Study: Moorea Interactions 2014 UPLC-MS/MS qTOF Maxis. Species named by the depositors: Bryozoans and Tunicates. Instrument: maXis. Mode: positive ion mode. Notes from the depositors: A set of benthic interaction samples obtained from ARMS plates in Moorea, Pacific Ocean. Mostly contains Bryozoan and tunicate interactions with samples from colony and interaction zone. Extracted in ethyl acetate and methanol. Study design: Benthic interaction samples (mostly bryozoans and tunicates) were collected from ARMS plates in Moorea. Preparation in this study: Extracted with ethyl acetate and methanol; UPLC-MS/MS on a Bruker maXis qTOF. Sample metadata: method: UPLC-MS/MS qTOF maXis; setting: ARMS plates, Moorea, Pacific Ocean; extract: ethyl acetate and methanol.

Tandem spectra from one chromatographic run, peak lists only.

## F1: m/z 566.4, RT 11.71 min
above 33% of base peak: 158.8, 226.8
8-33%: 158.9, 228.8, 311.0, 362.6, 562.9, 563.0, 563.9, 564.0

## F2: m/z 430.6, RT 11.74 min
above 33% of base peak: 158.8, 226.8
8-33%: 71.7, 90.9, 187.9, 250.9, 372.9, 428.9, 428.9, 429.0

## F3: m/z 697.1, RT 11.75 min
above 33% of base peak: 226.8, 268.4, 628.4, 695.0, 695.1, 697.0, 697.1
8-33%: 426.8, 627.0, 694.9

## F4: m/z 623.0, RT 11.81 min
above 33% of base peak: 623.0
8-33%: 97.0, 137.9, 226.8, 284.7, 338.1, 410.9, 619.9, 620.9, 623.1

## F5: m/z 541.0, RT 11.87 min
above 33% of base peak: 539.0, 541.0
8-33%: 134.9, 151.0, 158.8, 226.8, 256.1, 283.0, 284.0, 472.8

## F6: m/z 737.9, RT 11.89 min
above 33% of base peak: 158.8, 163.9, 183.9, 226.8, 350.9, 362.6, 430.6, 695.0, 734.9, 737.9

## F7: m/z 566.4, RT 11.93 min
above 33% of base peak: 226.8
8-33%: 158.8, 227.8, 283.0, 284.1, 311.0, 562.9, 563.0, 563.9, 564.0

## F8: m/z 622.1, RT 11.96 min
above 33% of base peak: 226.8, 311.0, 312.1, 338.1, 619.0, 621.9, 622.1
8-33%: 320.9, 364.0, 568.3

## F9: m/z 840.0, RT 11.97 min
above 33% of base peak: 430.6, 498.5, 840.0
8-33%: 105.0, 140.6, 226.8, 294.7, 362.6, 432.6, 566.4

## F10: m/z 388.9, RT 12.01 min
above 33% of base peak: 58.9, 93.1, 104.5, 123.0, 140.9, 388.9, 389.0
8-33%: 45.7, 330.9, 386.9

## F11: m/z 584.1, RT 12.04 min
above 33% of base peak: 226.8, 283.0, 311.0, 583.9, 584.1
8-33%: 90.9, 284.0, 284.1, 347.5, 580.9

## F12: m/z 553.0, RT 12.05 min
above 33% of base peak: 226.8, 300.0, 311.0, 553.0
8-33%: 236.9, 269.1, 285.1, 322.9, 550.9, 552.9

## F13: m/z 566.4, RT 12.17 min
above 33% of base peak: 158.8, 226.8
8-33%: 81.4, 285.1, 562.9
below 8%: 132.4, 143.8, 311.0, 311.1, 362.6

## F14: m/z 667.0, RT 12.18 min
above 33% of base peak: 311.0, 362.6, 667.1
8-33%: 226.8, 259.7, 260.7, 395.9, 430.6, 525.0, 667.0

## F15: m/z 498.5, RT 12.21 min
above 33% of base peak: 158.8, 226.8
8-33%: 81.6, 113.8, 133.4, 159.8, 253.9, 283.1, 495.9
below 8%: 298.7

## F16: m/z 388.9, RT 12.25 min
above 33% of base peak: 267.3, 307.8, 318.9, 388.9, 389.0
8-33%: 148.9, 260.9, 285.9, 295.0, 333.0

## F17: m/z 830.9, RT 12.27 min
above 33% of base peak: 183.9, 226.8, 420.5, 765.8, 827.9, 829.0
8-33%: 232.7, 247.9, 599.0, 599.1

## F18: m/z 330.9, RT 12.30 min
above 33% of base peak: 240.1, 328.9, 330.9, 330.9
8-33%: 128.6
below 8%: 189.5

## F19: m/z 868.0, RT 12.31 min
above 33% of base peak: 175.0, 254.8, 278.9, 296.9, 335.9, 338.7, 364.6, 408.9, 430.6, 868.1

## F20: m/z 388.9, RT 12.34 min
above 33% of base peak: 388.9
8-33%: 151.0, 178.8, 190.9, 214.8, 255.8, 284.9, 321.0, 386.9, 389.0

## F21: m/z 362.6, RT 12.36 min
above 33% of base peak: 158.8
8-33%: 72.1, 127.5, 139.0, 182.9, 226.8, 250.7, 262.9, 361.0, 362.9

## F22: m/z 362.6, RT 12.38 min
above 33% of base peak: 158.8
8-33%: 80.5, 119.0, 216.9, 218.9, 226.8, 268.1, 360.9, 362.9
below 8%: 179.0

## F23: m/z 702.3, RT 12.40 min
above 33% of base peak: 226.8, 362.6
8-33%: 158.8, 294.7, 430.6, 700.0
below 8%: 226.8, 242.7, 363.6, 637.0

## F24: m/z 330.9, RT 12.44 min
above 33% of base peak: 161.0, 183.4, 225.0, 240.1, 274.9, 328.9, 330.9, 330.9
8-33%: 148.7, 268.0

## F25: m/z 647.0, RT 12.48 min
above 33% of base peak: 74.6, 148.0, 192.9, 226.8, 535.0, 577.0, 644.1, 645.1, 646.9, 647.0

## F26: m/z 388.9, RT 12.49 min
above 33% of base peak: 386.9, 388.9
8-33%: 122.9, 130.0, 213.5, 216.8, 254.8, 261.0, 295.0, 310.6

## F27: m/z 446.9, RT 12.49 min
above 33% of base peak: 258.8, 444.9, 445.0, 446.9
8-33%: 93.0, 174.8, 190.9, 226.8, 399.9, 446.9

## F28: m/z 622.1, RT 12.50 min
above 33% of base peak: 311.1, 338.1, 622.1
8-33%: 226.8, 242.7, 339.1, 352.6, 378.9, 618.9, 618.9

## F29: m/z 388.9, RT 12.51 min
above 33% of base peak: 389.0
8-33%: 105.9, 177.8, 190.9, 235.9, 252.9, 258.9, 273.5, 342.9, 386.9

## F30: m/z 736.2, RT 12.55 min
above 33% of base peak: 163.9, 191.0, 226.8, 252.9, 430.6, 566.4, 667.0, 669.1, 669.7, 731.9

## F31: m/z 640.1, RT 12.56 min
above 33% of base peak: 637.0, 638.0, 640.1
8-33%: 167.1, 300.7, 475.9, 576.0, 586.3, 636.9, 640.4

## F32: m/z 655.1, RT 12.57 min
above 33% of base peak: 226.8, 653.0, 655.0
8-33%: 190.9, 222.9, 280.9, 334.9, 390.9, 501.0, 651.7

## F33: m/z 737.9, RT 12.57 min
above 33% of base peak: 125.0, 163.9, 183.9, 226.8, 361.0, 466.3, 694.9, 733.9, 734.9, 737.9

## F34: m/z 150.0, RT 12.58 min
above 33% of base peak: 129.1, 132.0, 133.0, 134.0, 135.0, 135.0, 150.0
8-33%: 118.6, 131.0, 136.0

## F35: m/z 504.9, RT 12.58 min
above 33% of base peak: 503.0, 504.9
8-33%: 158.8, 242.9, 262.9, 419.0, 456.9, 469.9, 502.9, 502.9

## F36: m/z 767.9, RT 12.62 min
above 33% of base peak: 183.9, 226.8, 362.7, 430.6
8-33%: 294.7
below 8%: 104.0, 207.8, 227.8, 563.1, 764.0

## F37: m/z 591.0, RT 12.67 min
above 33% of base peak: 591.1
8-33%: 119.0, 137.0, 209.9, 226.8, 322.8, 342.0, 550.2, 589.1, 591.0

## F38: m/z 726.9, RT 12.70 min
above 33% of base peak: 591.1, 592.1, 685.0
8-33%: 45.9, 108.0, 158.9, 226.8, 593.1, 686.0, 725.2

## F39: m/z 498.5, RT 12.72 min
above 33% of base peak: 158.9, 226.8
8-33%: 110.7, 184.8, 366.9, 422.0, 441.0, 463.0, 496.0, 496.5

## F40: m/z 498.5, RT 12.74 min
above 33% of base peak: 158.9
8-33%: 140.7, 226.8
below 8%: 90.9, 124.0, 124.1, 133.9, 269.1, 421.9, 441.0

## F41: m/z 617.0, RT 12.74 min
above 33% of base peak: 614.1, 617.1
8-33%: 158.9, 227.8, 244.0, 430.6, 435.9, 614.4, 615.0, 617.0

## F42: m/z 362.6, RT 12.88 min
above 33% of base peak: 158.9, 361.0
8-33%: 90.9, 181.0, 226.8, 294.9, 360.9, 361.0, 362.9, 363.0

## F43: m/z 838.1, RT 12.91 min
above 33% of base peak: 226.8, 362.7, 430.6, 498.5
8-33%: 102.5, 158.9, 431.6, 566.5, 835.2, 838.2

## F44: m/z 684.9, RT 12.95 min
above 33% of base peak: 682.0, 684.9, 684.9, 685.0
8-33%: 226.8, 513.0, 549.0, 682.9, 683.0, 685.1

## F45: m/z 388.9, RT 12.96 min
above 33% of base peak: 388.9
8-33%: 172.1, 180.9, 224.9, 316.9, 319.0, 330.9, 341.9, 386.9, 388.9

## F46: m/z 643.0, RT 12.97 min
above 33% of base peak: 158.8, 226.8, 283.0, 640.0, 640.1, 640.9, 641.0, 641.1, 643.0, 643.0

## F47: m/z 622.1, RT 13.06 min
above 33% of base peak: 115.0, 158.8, 166.9, 216.7, 226.8, 229.7, 397.9, 618.9, 619.0, 622.1

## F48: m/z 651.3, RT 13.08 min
above 33% of base peak: 226.8
8-33%: 113.0, 147.0, 175.8, 243.7, 330.0, 362.6, 533.8, 536.9, 648.4

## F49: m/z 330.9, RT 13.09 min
above 33% of base peak: 282.9, 330.9
8-33%: 192.9, 226.7, 228.9, 317.9
below 8%: 90.6

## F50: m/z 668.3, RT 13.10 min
above 33% of base peak: 226.8, 242.7, 362.6, 430.5, 566.4
8-33%: 310.7, 363.6, 464.7, 601.0, 664.9

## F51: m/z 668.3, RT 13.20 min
above 33% of base peak: 158.8, 226.8, 362.6, 363.6, 430.5, 498.5
8-33%: 68.4, 122.8, 498.5, 634.3

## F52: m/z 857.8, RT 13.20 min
above 33% of base peak: 226.8, 730.9, 789.9, 791.9, 857.9
8-33%: 183.9, 242.7, 446.5, 790.9, 796.8

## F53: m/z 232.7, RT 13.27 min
above 33% of base peak: 96.8, 140.8, 158.8
8-33%: 125.9, 128.9, 147.8, 148.8, 194.7, 204.8, 214.7

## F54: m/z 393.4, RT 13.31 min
above 33% of base peak: 187.0, 252.9, 274.9, 289.9, 312.8, 318.6, 336.9, 337.9, 338.9, 385.9

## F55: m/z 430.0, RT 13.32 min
above 33% of base peak: 248.4, 318.7, 329.6, 348.1, 355.1, 373.4, 409.9, 419.4, 421.0, 430.0

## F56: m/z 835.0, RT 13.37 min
above 33% of base peak: 183.9
8-33%: 146.0, 161.1, 310.8, 411.6, 487.9, 719.8, 746.8, 832.5, 835.0

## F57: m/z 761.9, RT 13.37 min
above 33% of base peak: 183.9, 577.1, 578.1
8-33%: 104.0, 129.5, 167.9, 216.7, 353.5, 579.1, 757.9

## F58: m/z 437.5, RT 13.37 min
above 33% of base peak: 295.4, 335.6, 342.6, 360.6, 379.2, 394.9, 395.1, 404.5, 406.5, 415.9

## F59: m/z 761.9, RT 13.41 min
above 33% of base peak: 183.1, 183.9, 577.1, 578.1
8-33%: 106.0, 569.3, 573.0, 579.1, 618.3, 757.9

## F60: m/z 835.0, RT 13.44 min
above 33% of base peak: 128.5, 183.9, 183.9, 760.5, 835.0
8-33%: 184.9, 220.9, 239.9, 522.5, 756.7
